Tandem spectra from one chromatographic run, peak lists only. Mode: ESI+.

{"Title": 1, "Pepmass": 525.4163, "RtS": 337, "mz_values": [523.5973, 522.5968, 507.4163], "intensity_values": [56, 100, 9]}

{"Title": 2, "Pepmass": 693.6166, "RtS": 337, "mz_values": [693.6127, 691.4930, 691.4488, 690.4493, 677.6116, 676.6019, 675.9451, 675.5933, 649.9903, 623.3729, 553.7166, 524.6288, 520.9769, 461.0706, 439.3133, 414.1810, 407.2912, 402.7209, 390.2374, 381.2948, 332.8367, 309.2745, 300.8101, 277.0631, 244.8488, 244.8298, 234.0797, 179.0056], "intensity_values": [100, 9, 5, 4, 6, 18, 4, 22, 4, 6, 5, 5, 4, 4, 12, 5, 5, 7, 5, 4, 5, 5, 4, 4, 8, 5, 8, 5]}

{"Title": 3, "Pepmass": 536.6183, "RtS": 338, "mz_values": [536.6141, 535.1146, 534.5979, 519.1788, 517.8723, 497.2788, 494.2263, 493.1698, 489.8151, 489.7789, 472.7983, 402.8363, 373.9443, 373.0915, 357.1682, 312.9329, 311.2901, 308.1044, 299.3058, 285.2688, 282.2755, 261.1262, 258.9437, 256.8387, 235.8349, 228.9734, 205.0676, 154.1598], "intensity_values": [100, 3, 42, 3, 3, 2, 3, 3, 3, 3, 3, 4, 3, 3, 4, 3, 6, 4, 7, 3, 3, 3, 3, 3, 3, 3, 3, 3]}

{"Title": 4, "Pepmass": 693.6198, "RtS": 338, "mz_values": [693.6176, 691.3016, 677.5665, 675.6008, 675.4269, 644.5321, 574.3755, 556.7587, 529.9439, 529.3793, 527.9005, 526.9921, 526.4013, 525.0549, 511.4735, 504.2753, 494.9228, 474.2403, 440.3188, 439.3118, 355.1680, 351.1456, 337.1090, 321.1684, 265.1816, 230.8954, 216.9209, 179.9700], "intensity_values": [100, 4, 4, 7, 4, 4, 3, 3, 5, 3, 3, 3, 4, 3, 4, 4, 3, 5, 6, 3, 3, 6, 4, 3, 3, 4, 5, 3]}

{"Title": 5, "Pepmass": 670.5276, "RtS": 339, "mz_values": [670.5248, 668.6198, 668.5028, 667.5684, 667.5120, 658.5339, 653.4937, 583.4101, 573.4949, 562.9048, 544.2363, 509.4189, 508.4207, 507.4189, 474.9884, 469.0319, 437.2644, 391.3392, 340.2345, 339.2272, 338.0343, 324.1308, 311.2874, 310.7552, 298.8354, 279.8452, 179.0009, 82.9449], "intensity_values": [100, 10, 5, 5, 6, 5, 7, 5, 5, 4, 6, 10, 21, 26, 4, 6, 4, 6, 8, 29, 7, 5, 7, 5, 5, 6, 14, 7]}

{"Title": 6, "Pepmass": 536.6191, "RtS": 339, "mz_values": [536.6170, 534.5933, 532.0549, 509.8477, 497.2808, 477.2861, 446.7235, 405.2301, 363.0860, 342.7819, 312.1715, 311.2983, 305.1279, 299.3133, 297.1344, 285.3313, 283.2701, 282.2916, 282.2471, 281.2947, 280.2550, 242.8470, 227.9016, 226.8743, 223.0631, 217.0774, 184.8962, 179.0725], "intensity_values": [100, 26, 4, 3, 5, 2, 3, 3, 4, 4, 5, 5, 3, 6, 3, 4, 4, 5, 4, 3, 3, 2, 4, 4, 4, 4, 4, 5]}

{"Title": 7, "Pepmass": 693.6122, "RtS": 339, "mz_values": [693.6189, 677.6082, 677.5712, 676.6096, 676.5482, 675.6017, 659.0452, 647.4800, 537.0690, 462.7088, 439.3138, 433.3965, 423.3155, 422.3504, 411.3863, 404.9200, 366.7776, 361.2402, 345.7815, 327.7825, 312.3004, 309.2776, 248.9862, 239.1146, 224.0598, 207.9000, 181.9097, 141.9832], "intensity_values": [100, 6, 4, 13, 3, 8, 3, 4, 5, 6, 6, 4, 4, 4, 4, 5, 4, 4, 5, 4, 4, 6, 5, 4, 7, 4, 7, 5]}

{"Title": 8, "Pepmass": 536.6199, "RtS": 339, "mz_values": [536.6119, 534.6046, 534.5233, 531.1548, 530.7723, 521.7970, 518.9250, 494.3461, 480.7650, 478.3947, 478.0901, 470.0231, 455.2650, 379.2113, 352.7998, 347.2091, 339.1450, 310.3141, 300.3102, 299.0476, 284.2818, 279.1216, 256.2643, 254.8237, 251.1273, 171.0632, 152.9236, 140.0716], "intensity_values": [100, 38, 2, 2, 2, 3, 3, 3, 3, 2, 2, 2, 4, 3, 3, 5, 3, 4, 5, 2, 3, 3, 4, 2, 4, 3, 3, 2]}

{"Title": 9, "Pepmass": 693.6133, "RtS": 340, "mz_values": [693.6152, 692.0266, 691.5023, 676.6090, 675.6088, 672.5895, 632.9890, 607.0194, 600.5843, 576.6285, 564.8767, 529.9311, 529.8300, 525.9210, 525.4038, 510.1115, 475.4042, 461.3003, 451.2826, 442.3118, 439.3122, 431.2328, 423.3092, 345.7938, 342.7885, 312.2656, 311.2968, 251.0584], "intensity_values": [100, 6, 4, 5, 12, 3, 3, 4, 3, 4, 3, 4, 4, 4, 4, 3, 3, 4, 3, 3, 8, 3, 3, 3, 3, 4, 6, 3]}

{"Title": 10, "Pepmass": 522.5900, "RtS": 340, "mz_values": [522.5974, 520.5831, 520.4019, 520.3243, 517.5103, 509.3939, 508.3803, 507.4136, 468.5586, 462.8789, 445.4551, 443.2002, 440.9700, 404.7198, 353.7703, 337.1597, 311.0531, 303.0540, 298.3449, 294.1395, 272.1289, 267.0000, 252.9872, 213.0044, 196.8683, 190.9079, 168.0642, 110.0693], "intensity_values": [100, 2, 1, 2, 2, 2, 1, 5, 2, 2, 3, 3, 3, 2, 2, 3, 2, 2, 2, 3, 2, 2, 1, 2, 3, 2, 2, 2]}

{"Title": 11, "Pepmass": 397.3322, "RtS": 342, "mz_values": [397.3287, 381.3159, 380.7831, 379.3172, 377.2971, 377.1589, 373.9933, 370.8962, 325.1223, 311.1457, 310.9182, 253.1487, 210.0820, 176.0064, 174.1037, 164.8709, 126.9567, 87.1059, 80.9462], "intensity_values": [100, 6, 5, 21, 11, 11, 6, 13, 7, 9, 6, 14, 15, 12, 14, 12, 9, 9, 12]}

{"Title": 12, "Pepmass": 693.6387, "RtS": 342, "mz_values": [690.4171, 687.9160, 677.4594, 675.5970, 604.1788, 587.9097, 533.4085, 525.4235, 525.0057, 506.3461, 503.3244, 470.7885, 430.7107, 417.3265, 408.1083, 405.2823, 400.7344, 349.3086, 344.7797, 341.3428, 338.0870, 311.2965, 307.7661, 290.1947, 281.0177, 280.0034, 190.0437, 77.0042], "intensity_values": [58, 47, 60, 100, 44, 53, 53, 65, 56, 56, 60, 67, 60, 46, 74, 44, 58, 47, 58, 56, 47, 58, 56, 60, 93, 72, 81, 44]}

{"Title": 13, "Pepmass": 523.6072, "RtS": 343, "mz_values": [523.5999, 520.5855, 520.3685, 515.4918, 507.4252, 484.9570, 479.8982, 459.2617, 458.2052, 455.8566, 439.3246, 398.9239, 390.2299, 384.2201, 381.2974, 379.2815, 367.1830, 365.2189, 303.8299, 298.3452, 238.9837, 237.0902, 213.1420, 196.8631, 182.8914, 156.1495, 114.9001, 80.9475], "intensity_values": [100, 8, 6, 5, 21, 5, 5, 7, 5, 5, 7, 6, 5, 6, 6, 6, 6, 6, 8, 5, 6, 7, 6, 5, 8, 5, 8, 6]}

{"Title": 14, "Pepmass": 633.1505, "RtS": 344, "mz_values": [633.1507, 631.4603, 629.7618, 618.2264, 599.2366, 586.1868, 520.8034, 407.7477, 374.0909, 373.0967, 372.1121, 371.0998, 357.0703, 356.0774, 355.0851, 341.0125, 324.9843, 304.0266, 299.0847, 297.0891, 282.0795, 267.9962, 244.0049, 227.0444, 224.0609, 223.0685, 207.0310, 80.9472], "intensity_values": [100, 1, 1, 1, 1, 1, 1, 1, 1, 3, 1, 3, 4, 3, 1, 1, 1, 1, 1, 1, 1, 2, 1, 1, 1, 2, 1, 1]}

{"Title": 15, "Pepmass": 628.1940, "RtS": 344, "mz_values": [625.0269, 447.1113, 445.1193, 430.0898, 429.0897, 374.0923, 373.0987, 372.1023, 371.1042, 359.0296, 357.0700, 356.0704, 355.9516, 355.0728, 341.0164, 300.0600, 299.0656, 297.0880, 285.0107, 282.0533, 281.0525, 266.9989, 225.0473, 224.0675, 223.0646, 221.0834, 207.0351, 164.9876], "intensity_values": [5, 5, 17, 14, 8, 8, 15, 33, 100, 12, 23, 36, 5, 88, 12, 10, 24, 21, 15, 6, 17, 20, 13, 7, 64, 8, 18, 4]}

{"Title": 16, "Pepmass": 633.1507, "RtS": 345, "mz_values": [633.1520, 607.2819, 606.0140, 447.1155, 447.0655, 446.1208, 430.0950, 375.4070, 375.0976, 374.1111, 373.0997, 372.1028, 371.1044, 370.9949, 359.0929, 358.0724, 357.0703, 356.0675, 355.0754, 301.0621, 299.0810, 298.0833, 286.0053, 285.0155, 268.9979, 227.0399, 225.0332, 223.0738], "intensity_values": [100, 1, 1, 2, 1, 2, 1, 1, 2, 1, 7, 3, 5, 1, 1, 1, 4, 1, 2, 2, 1, 1, 1, 1, 1, 2, 1, 1]}

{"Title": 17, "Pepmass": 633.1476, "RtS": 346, "mz_values": [633.1527, 630.2617, 574.9557, 505.7932, 447.1191, 447.0775, 445.1367, 443.1696, 437.1910, 391.2141, 389.6616, 373.1011, 372.0948, 371.1027, 362.0285, 357.0770, 355.0445, 300.0643, 283.0738, 280.9492, 277.7942, 266.9955, 225.0633, 223.0670, 211.0096, 209.0778, 175.0933, 99.0809], "intensity_values": [100, 3, 3, 2, 3, 3, 2, 2, 2, 2, 3, 6, 3, 9, 2, 2, 2, 3, 3, 2, 2, 2, 4, 3, 3, 3, 3, 2]}

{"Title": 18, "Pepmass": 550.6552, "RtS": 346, "mz_values": [548.3911, 548.0508, 547.3661, 524.1790, 523.1873, 504.9250, 493.9875, 493.3004, 491.2518, 455.1165, 441.4583, 437.7968, 434.7959, 386.2724, 321.2461, 311.1560, 305.2491, 299.3406, 298.3582, 298.3121, 293.2027, 281.0472, 268.2970, 268.0827, 223.0596, 218.9107, 184.8921], "intensity_values": [42, 40, 51, 66, 30, 30, 36, 83, 36, 45, 40, 40, 57, 51, 98, 59, 45, 47, 53, 100, 47, 32, 47, 59, 47, 40, 53]}

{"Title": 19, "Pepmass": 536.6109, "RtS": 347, "mz_values": [536.6124, 534.6911, 534.5946, 534.4289, 533.3757, 533.3225, 514.9194, 498.2842, 497.3644, 495.2275, 419.2481, 398.7232, 390.8525, 371.0915, 369.2826, 368.7852, 360.7964, 353.7895, 347.1309, 311.2928, 299.3270, 290.7978, 285.3303, 282.3159, 282.2825, 281.2941, 263.1271, 256.2695], "intensity_values": [100, 2, 28, 2, 2, 2, 2, 2, 3, 2, 2, 2, 2, 2, 3, 3, 2, 2, 2, 4, 5, 4, 2, 4, 3, 2, 4, 4]}

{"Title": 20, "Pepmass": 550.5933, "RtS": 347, "mz_values": [550.5912, 548.6216, 548.4708, 547.4649, 547.3613, 515.4559, 506.7687, 487.2565, 479.2277, 436.3258, 402.4387, 395.3363, 385.2485, 383.0096, 381.3134, 375.2447, 321.2136, 309.8980, 303.1567, 298.3493, 296.3300, 291.2731, 282.3298, 265.1463, 155.1621, 153.0551, 127.9969, 85.0288], "intensity_values": [100, 30, 15, 8, 7, 7, 7, 11, 9, 13, 5, 12, 13, 7, 12, 9, 6, 10, 8, 11, 12, 5, 11, 7, 8, 7, 7, 13]}

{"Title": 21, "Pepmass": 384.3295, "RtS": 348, "mz_values": [384.3302, 382.3227, 381.3318, 360.2488, 355.9423, 339.3518, 338.3470, 338.2613, 325.0109, 288.1094, 258.8231, 226.2280, 223.8655, 187.8620, 184.8884, 147.0861, 123.0426, 116.0538, 80.9390], "intensity_values": [100, 30, 5, 4, 4, 4, 12, 4, 9, 7, 6, 6, 5, 4, 11, 8, 9, 8, 7]}

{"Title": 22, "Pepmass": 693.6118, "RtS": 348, "mz_values": [693.6137, 691.7824, 691.4028, 691.2397, 690.4812, 679.6078, 678.5959, 677.6050, 676.5965, 675.6015, 632.9404, 540.5327, 527.2264, 475.4046, 475.1842, 439.3258, 437.6882, 409.2221, 355.1786, 300.8836, 231.1376, 216.9238, 205.1098, 198.8596, 138.0870, 127.1115, 83.0197, 80.9462], "intensity_values": [100, 3, 5, 3, 3, 4, 8, 6, 8, 18, 3, 3, 5, 3, 6, 6, 3, 4, 4, 3, 3, 3, 4, 3, 4, 4, 5, 4]}

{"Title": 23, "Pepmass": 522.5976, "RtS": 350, "mz_values": [522.5996, 520.5704, 520.4629, 507.4226, 487.0093, 485.3034, 479.1997, 412.0138, 410.9645, 409.1245, 389.2264, 370.1892, 367.2745, 353.2272, 331.2584, 329.2801, 300.9975, 282.3018, 270.3178, 268.3066, 253.1563, 225.1198, 220.2022, 209.9975, 201.1264, 196.8595, 182.0813, 136.0474], "intensity_values": [100, 2, 1, 2, 1, 1, 2, 2, 2, 2, 1, 2, 1, 2, 2, 2, 1, 2, 2, 2, 1, 1, 1, 1, 2, 2, 2, 1]}

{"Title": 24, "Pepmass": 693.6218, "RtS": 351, "mz_values": [693.6135, 691.3540, 678.5903, 676.5980, 675.6009, 675.2060, 672.8978, 647.4843, 639.5412, 635.1964, 587.9370, 559.4147, 525.4109, 525.0311, 516.7480, 508.0269, 506.1927, 476.4137, 439.3203, 361.1642, 311.2910, 306.8213, 221.1660, 221.0322, 196.8662, 154.9138, 153.1677, 95.0851], "intensity_values": [100, 2, 5, 9, 10, 3, 2, 2, 2, 3, 2, 3, 5, 2, 3, 2, 4, 3, 3, 3, 4, 4, 2, 3, 3, 3, 3, 3]}

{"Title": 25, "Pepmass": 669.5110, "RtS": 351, "mz_values": [666.6252, 658.1506, 653.4949, 653.4020, 652.5209, 651.5087, 637.4586, 601.5287, 584.4193, 583.4191, 567.3816, 508.4189, 507.4118, 498.4199, 497.2989, 417.2288, 391.1741, 383.2884, 382.1467, 339.2281, 329.1112, 311.2925, 284.2656, 248.7645, 231.0045, 210.9924, 194.9924, 140.9037], "intensity_values": [17, 13, 42, 12, 16, 12, 15, 14, 15, 15, 13, 24, 100, 12, 12, 13, 13, 12, 17, 55, 19, 13, 12, 14, 13, 14, 32, 14]}

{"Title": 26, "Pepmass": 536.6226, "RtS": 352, "mz_values": [534.8655, 534.6001, 534.4166, 534.2169, 533.5917, 511.1593, 497.3122, 479.1094, 456.4943, 419.2347, 415.8301, 409.2558, 371.0992, 365.1966, 342.2581, 318.9699, 315.1521, 305.1836, 299.3048, 284.3334, 283.2948, 282.3114, 282.2807, 281.2979, 277.2158, 269.0538, 213.0724, 83.0265], "intensity_values": [6, 100, 7, 10, 5, 6, 7, 6, 5, 7, 6, 7, 8, 5, 6, 8, 5, 9, 17, 7, 6, 9, 9, 19, 6, 6, 6, 9]}

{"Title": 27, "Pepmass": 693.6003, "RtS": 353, "mz_values": [691.7733, 690.6919, 677.5791, 676.6172, 675.6885, 675.6002, 672.4188, 635.1521, 578.3216, 571.5293, 551.4995, 527.1298, 526.4156, 523.3499, 521.3481, 520.8714, 495.3844, 466.9496, 462.7885, 389.1024, 320.0619, 311.2938, 306.8308, 299.1270, 262.9366, 204.9845, 161.0901, 137.0092], "intensity_values": [21, 34, 67, 43, 22, 100, 32, 20, 29, 28, 20, 25, 53, 21, 36, 24, 31, 29, 23, 22, 36, 34, 27, 20, 18, 23, 28, 60]}

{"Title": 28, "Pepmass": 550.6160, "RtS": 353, "mz_values": [548.6046, 548.5728, 542.9326, 519.3344, 492.9754, 489.0495, 473.0099, 471.4527, 454.7390, 427.1051, 424.3083, 404.8330, 359.1548, 351.7736, 314.2484, 299.3638, 243.0565, 242.8433, 190.8953, 125.1317], "intensity_values": [61, 51, 46, 54, 46, 76, 44, 59, 54, 44, 88, 85, 100, 83, 59, 68, 66, 39, 41, 95]}

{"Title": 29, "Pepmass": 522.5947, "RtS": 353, "mz_values": [522.5965, 520.5877, 520.5237, 510.3869, 509.3900, 508.4034, 507.4171, 503.2267, 465.7118, 462.2572, 462.0016, 453.2686, 451.4431, 441.7985, 389.8336, 348.0294, 344.7721, 295.2148, 284.3298, 284.0510, 270.3113, 257.0821, 251.1290, 225.0717, 192.9362, 190.8775, 90.9756, 80.9406], "intensity_values": [100, 1, 2, 1, 1, 3, 2, 1, 1, 1, 2, 1, 1, 2, 1, 2, 2, 1, 1, 1, 1, 1, 2, 1, 1, 2, 2, 2]}

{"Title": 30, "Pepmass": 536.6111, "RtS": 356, "mz_values": [536.6125, 534.6877, 534.5993, 534.5457, 533.4009, 489.8181, 471.4333, 455.2942, 396.1055, 395.9721, 383.1681, 381.3032, 351.1697, 336.7932, 319.7990, 318.7942, 311.2987, 285.1822, 283.2915, 282.2795, 281.2954, 242.8497, 241.0363, 231.2316, 196.8719, 191.1418, 125.0187, 80.9484], "intensity_values": [100, 2, 17, 1, 2, 2, 1, 1, 1, 1, 2, 1, 2, 1, 2, 1, 1, 2, 1, 2, 5, 2, 1, 1, 2, 2, 1, 4]}

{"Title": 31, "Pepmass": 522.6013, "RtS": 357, "mz_values": [522.5991, 520.5836, 520.4787, 508.4195, 507.4195, 482.9892, 461.8164, 443.2256, 366.8629, 347.1787, 322.8137, 307.9056, 303.9096, 290.7853, 284.2716, 281.0530, 279.1153, 278.9362, 239.2062, 239.1688, 198.8626, 198.0224, 179.1076, 134.9997, 82.9429], "intensity_values": [100, 3, 1, 3, 3, 1, 1, 1, 1, 1, 1, 2, 1, 1, 1, 1, 1, 2, 2, 1, 1, 1, 1, 2, 1]}

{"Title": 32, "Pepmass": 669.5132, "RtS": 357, "mz_values": [669.5219, 667.4498, 655.4865, 654.4830, 643.5930, 639.4335, 629.3228, 609.3380, 602.4908, 583.4152, 572.6307, 512.7845, 508.4181, 507.4150, 507.3171, 485.3141, 474.9792, 437.2045, 422.7720, 422.4182, 399.1882, 340.2286, 339.2277, 336.9916, 249.0810, 245.0657, 225.8883, 196.9756], "intensity_values": [100, 5, 4, 4, 3, 3, 3, 3, 7, 9, 3, 3, 9, 25, 4, 4, 4, 4, 3, 4, 3, 3, 16, 4, 3, 3, 5, 3]}

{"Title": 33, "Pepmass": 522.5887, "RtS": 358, "mz_values": [520.5884, 520.1146, 502.6584, 479.8157, 474.1248, 472.2801, 465.9688, 464.2111, 461.2931, 460.9655, 443.6989, 439.3099, 409.2215, 396.7776, 395.8313, 377.2320, 369.1937, 353.2633, 352.9969, 347.1794, 313.1475, 296.8572, 291.8558, 284.3363, 270.3188, 211.0929, 162.0175, 107.9642], "intensity_values": [100, 30, 34, 37, 29, 31, 37, 28, 34, 45, 29, 50, 34, 53, 34, 35, 29, 29, 31, 53, 33, 31, 28, 29, 48, 29, 63, 47]}

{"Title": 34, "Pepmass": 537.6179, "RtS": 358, "mz_values": [537.6169, 535.5998, 535.2184, 534.5981, 523.4183, 507.8171, 497.2968, 495.6699, 489.8156, 482.2615, 465.7325, 397.0755, 380.7927, 362.7709, 359.2195, 311.2908, 299.3082, 286.8398, 285.3345, 283.2867, 282.2839, 253.2152, 251.0775, 211.1199, 208.8930, 200.8569, 194.0092, 133.0820], "intensity_values": [100, 30, 4, 25, 4, 6, 3, 3, 7, 3, 5, 4, 4, 3, 3, 4, 5, 4, 6, 8, 11, 3, 4, 5, 5, 3, 4, 4]}

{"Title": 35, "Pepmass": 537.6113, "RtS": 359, "mz_values": [537.6176, 535.6044, 535.3488, 534.5969, 520.8954, 495.5714, 492.0741, 489.8140, 352.1435, 332.8730, 318.7865, 301.3055, 300.3153, 299.3009, 284.2941, 283.2912, 283.2599, 282.2741, 281.3025, 274.7973, 273.2577, 215.7911, 208.9134, 176.1471, 159.1826, 123.1121, 91.9798, 80.9469], "intensity_values": [100, 34, 11, 69, 7, 9, 9, 22, 8, 8, 10, 7, 10, 38, 24, 20, 7, 48, 14, 13, 8, 7, 7, 7, 8, 7, 7, 8]}

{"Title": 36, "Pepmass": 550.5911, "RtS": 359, "mz_values": [548.6111, 548.0501, 542.4664, 528.3768, 518.2988, 507.9519, 503.4085, 493.1779, 481.7761, 433.2475, 412.6830, 409.1864, 383.3255, 378.1905, 358.0373, 326.1310, 309.1049, 298.3433, 268.8509, 256.8270, 253.2249, 216.9285, 196.8631, 182.9642, 170.0140, 126.1600, 123.0425, 80.9533], "intensity_values": [100, 47, 62, 47, 51, 64, 55, 60, 51, 49, 49, 51, 45, 51, 47, 60, 73, 45, 89, 45, 53, 51, 56, 60, 55, 78, 69, 62]}

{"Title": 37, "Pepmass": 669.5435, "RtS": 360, "mz_values": [667.5127, 667.4857, 667.3202, 654.4819, 653.5052, 651.5017, 643.5825, 601.4874, 586.6452, 583.4169, 509.4142, 508.4162, 507.4147, 416.2241, 407.3038, 394.2852, 391.3148, 355.1562, 353.1096, 342.2352, 339.2314, 256.8209, 229.0019, 210.9893, 200.0286, 179.0036, 171.0182, 165.9808], "intensity_values": [22, 16, 14, 18, 13, 24, 15, 16, 15, 17, 29, 85, 100, 13, 14, 16, 13, 13, 13, 16, 47, 16, 13, 13, 15, 19, 16, 16]}

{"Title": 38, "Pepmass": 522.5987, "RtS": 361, "mz_values": [522.5992, 520.5841, 520.1579, 508.4292, 507.4197, 495.8317, 478.3745, 465.0178, 464.9872, 455.1979, 403.0907, 334.9113, 298.3481, 296.7862, 291.9164, 284.3324, 282.0472, 276.7969, 275.0870, 256.2984, 216.9274, 209.9185, 196.8648, 173.0220, 139.9145, 132.9887, 110.9218, 107.9665], "intensity_values": [100, 1, 1, 1, 3, 1, 1, 1, 2, 2, 1, 1, 2, 2, 2, 1, 1, 2, 2, 1, 1, 1, 1, 1, 2, 2, 1, 3]}

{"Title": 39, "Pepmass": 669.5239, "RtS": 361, "mz_values": [669.5238, 667.4028, 666.4720, 653.4947, 645.5969, 645.3555, 583.4250, 567.3668, 509.4205, 508.4208, 507.4192, 483.3634, 451.0862, 401.2045, 366.8659, 360.0299, 344.8355, 341.2274, 339.2309, 311.2982, 311.1489, 307.1053, 271.1278, 246.0286, 187.9954, 181.0863, 180.9646, 123.1164], "intensity_values": [100, 4, 4, 4, 3, 3, 3, 3, 7, 19, 23, 5, 4, 5, 3, 3, 3, 3, 13, 7, 3, 3, 4, 3, 5, 3, 3, 3]}

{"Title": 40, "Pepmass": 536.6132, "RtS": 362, "mz_values": [536.6129, 534.5986, 489.8004, 318.7936, 300.3145, 299.3070, 284.3308, 283.2858, 282.2797, 281.2979], "intensity_values": [100, 24, 4, 4, 8, 27, 3, 19, 87, 23]}

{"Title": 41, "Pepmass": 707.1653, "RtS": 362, "mz_values": [707.1680, 692.6039, 691.6008, 683.4070, 645.0131, 636.5759, 635.7391, 538.0786, 536.6600, 520.6530, 471.9002, 423.6993, 411.1829, 369.8023, 360.7547, 357.0730, 340.9838, 321.3201, 259.1385, 240.9630, 234.8524, 225.0698, 213.2006, 181.0884, 172.9932, 149.0401, 140.9037, 82.9400], "intensity_values": [100, 6, 8, 3, 5, 4, 4, 3, 3, 3, 4, 4, 4, 3, 4, 4, 3, 3, 4, 4, 3, 3, 3, 3, 3, 4, 3, 4]}

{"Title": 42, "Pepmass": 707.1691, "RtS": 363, "mz_values": [707.1705, 692.5988, 691.6111, 688.6969, 588.0426, 480.6628, 448.1221, 447.1078, 433.0911, 431.0895, 430.0906, 379.3160, 373.1024, 372.1074, 346.0070, 326.9958, 304.1319, 300.0622, 299.0812, 298.0974, 297.0859, 283.0492, 270.0125, 269.0020, 225.0415, 224.0713, 223.0699, 138.9102], "intensity_values": [100, 1, 1, 1, 1, 1, 1, 1, 1, 1, 1, 2, 4, 1, 1, 1, 1, 1, 1, 1, 1, 1, 1, 2, 2, 1, 1, 1]}

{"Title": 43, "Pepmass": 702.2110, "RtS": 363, "mz_values": [645.0128, 644.0042, 559.5185, 446.1255, 445.1273, 431.0966, 430.0894, 429.0866, 373.1035, 372.1065, 371.0999, 361.0352, 359.0306, 357.0720, 356.0728, 355.0705, 299.0616, 298.0838, 297.7904, 297.0872, 285.0042, 281.0502, 267.0055, 225.0578, 224.0581, 223.0652, 207.0325, 184.0735], "intensity_values": [9, 8, 9, 17, 35, 12, 24, 35, 27, 42, 100, 11, 22, 29, 39, 78, 28, 17, 9, 27, 14, 33, 9, 15, 8, 59, 13, 8]}

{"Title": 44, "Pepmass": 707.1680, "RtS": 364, "mz_values": [707.1666, 691.6078, 645.0085, 450.8212, 449.1150, 448.1204, 447.1143, 446.1263, 431.0928, 373.1028, 372.0988, 371.1017, 362.0221, 357.0694, 356.0752, 355.0661, 351.0002, 299.0538, 298.0865, 297.0787, 256.8225, 223.0642, 208.0361], "intensity_values": [100, 1, 1, 1, 1, 1, 1, 1, 1, 2, 1, 1, 1, 3, 1, 1, 1, 1, 1, 1, 1, 1, 1]}

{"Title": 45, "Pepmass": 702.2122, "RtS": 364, "mz_values": [447.1120, 446.1022, 445.1227, 433.1039, 431.0782, 430.0867, 429.0880, 373.0879, 372.1119, 371.1027, 359.0231, 357.0718, 356.0731, 355.0699, 342.0100, 341.0239, 316.3748, 303.0174, 300.0571, 299.0602, 297.0868, 287.0013, 285.0127, 284.7474, 281.0507, 266.9950, 224.0633, 223.0639], "intensity_values": [13, 11, 60, 9, 8, 27, 44, 34, 19, 88, 20, 29, 31, 100, 7, 23, 11, 9, 10, 33, 22, 9, 13, 8, 34, 8, 13, 55]}

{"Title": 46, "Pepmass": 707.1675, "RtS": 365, "mz_values": [707.1662, 693.2448, 692.5853, 691.6113, 690.4574, 644.0089, 638.5903, 593.3617, 535.6742, 446.1253, 431.0875, 416.0480, 384.2507, 375.1356, 373.0943, 372.0338, 371.0997, 365.1458, 361.0256, 359.0795, 356.0751, 342.0089, 313.8587, 292.9709, 289.1468, 242.8507, 223.0697, 151.0436], "intensity_values": [100, 3, 3, 2, 2, 3, 2, 2, 2, 2, 2, 2, 2, 2, 4, 2, 2, 2, 4, 2, 2, 2, 4, 2, 3, 2, 2, 2]}

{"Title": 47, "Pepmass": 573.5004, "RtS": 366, "mz_values": [571.5549, 571.4649, 571.3646, 571.1967, 570.6002, 567.5137, 552.4976, 517.2444, 486.8492, 461.2936, 458.1661, 454.2068, 440.8468, 409.7877, 400.7378, 371.7535, 351.7585, 334.1215, 312.7589, 288.9160, 257.1968, 247.0652, 237.1091, 167.0761, 131.9353, 96.0558, 82.9452, 80.9468], "intensity_values": [66, 98, 93, 82, 95, 52, 77, 82, 59, 48, 82, 41, 61, 59, 73, 84, 75, 66, 41, 77, 86, 70, 45, 100, 45, 75, 45, 55]}

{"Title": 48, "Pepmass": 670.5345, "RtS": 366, "mz_values": [670.5255, 668.5764, 668.4921, 667.6610, 667.4005, 654.4826, 653.4955, 651.5068, 613.2767, 602.4982, 601.4822, 584.4373, 524.8496, 510.4174, 508.4120, 507.4099, 436.8773, 431.0863, 341.2268, 340.2304, 339.2293, 312.3022, 291.2077, 212.9822, 195.9949, 194.9961, 194.0474, 165.1315], "intensity_values": [100, 6, 4, 4, 6, 5, 5, 10, 4, 4, 8, 4, 4, 7, 15, 21, 4, 4, 5, 5, 23, 4, 4, 3, 4, 8, 4, 4]}

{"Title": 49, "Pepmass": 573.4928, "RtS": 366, "mz_values": [571.3661, 570.0361, 515.1262, 511.5254, 501.4322, 487.7345, 485.8286, 476.6729, 452.8330, 430.7746, 430.7342, 421.8047, 419.7251, 391.7753, 377.0203, 376.7790, 358.9111, 343.7735, 321.1331, 288.9716, 278.8735, 247.0845, 236.9770, 220.8510, 213.9833, 200.8557, 190.8967, 174.9533], "intensity_values": [53, 57, 60, 91, 57, 45, 45, 45, 53, 53, 49, 62, 49, 57, 53, 53, 45, 55, 60, 85, 51, 68, 55, 58, 60, 62, 100, 79]}

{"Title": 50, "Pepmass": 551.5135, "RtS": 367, "mz_values": [548.3490, 536.5361, 510.5804, 506.1546, 492.2725, 485.3633, 453.2272, 446.7299, 414.2704, 408.9136, 385.0037, 384.1664, 377.0313, 374.0137, 344.2310, 327.9459, 313.2816, 300.3103, 299.2983, 296.2594, 282.9948, 282.2809, 267.2705, 265.1429, 257.2313, 163.9795, 158.9628, 107.9658], "intensity_values": [36, 27, 26, 31, 36, 48, 23, 30, 35, 37, 33, 29, 38, 24, 38, 32, 34, 26, 34, 28, 22, 100, 34, 24, 28, 24, 43, 38]}

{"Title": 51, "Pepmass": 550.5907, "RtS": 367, "mz_values": [548.6248, 548.1998, 547.9324, 547.6870, 533.4095, 508.5685, 493.1246, 451.1031, 409.1421, 384.9144, 368.9986, 351.2530, 347.0699, 312.3321, 304.9618, 300.3162, 298.3459, 298.3086, 296.2856, 296.2557, 282.3113, 282.2774, 281.2884, 200.9951, 197.9283, 165.0877, 115.9617, 107.9640], "intensity_values": [75, 38, 47, 37, 42, 36, 47, 39, 38, 43, 39, 38, 41, 42, 36, 43, 82, 47, 72, 100, 36, 49, 50, 70, 33, 47, 42, 38]}

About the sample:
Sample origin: Homo sapiens
Acquired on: maXis
Study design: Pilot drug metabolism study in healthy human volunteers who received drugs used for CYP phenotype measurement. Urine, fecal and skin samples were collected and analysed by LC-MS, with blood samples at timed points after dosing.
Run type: standard
Data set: DrugMetabolism
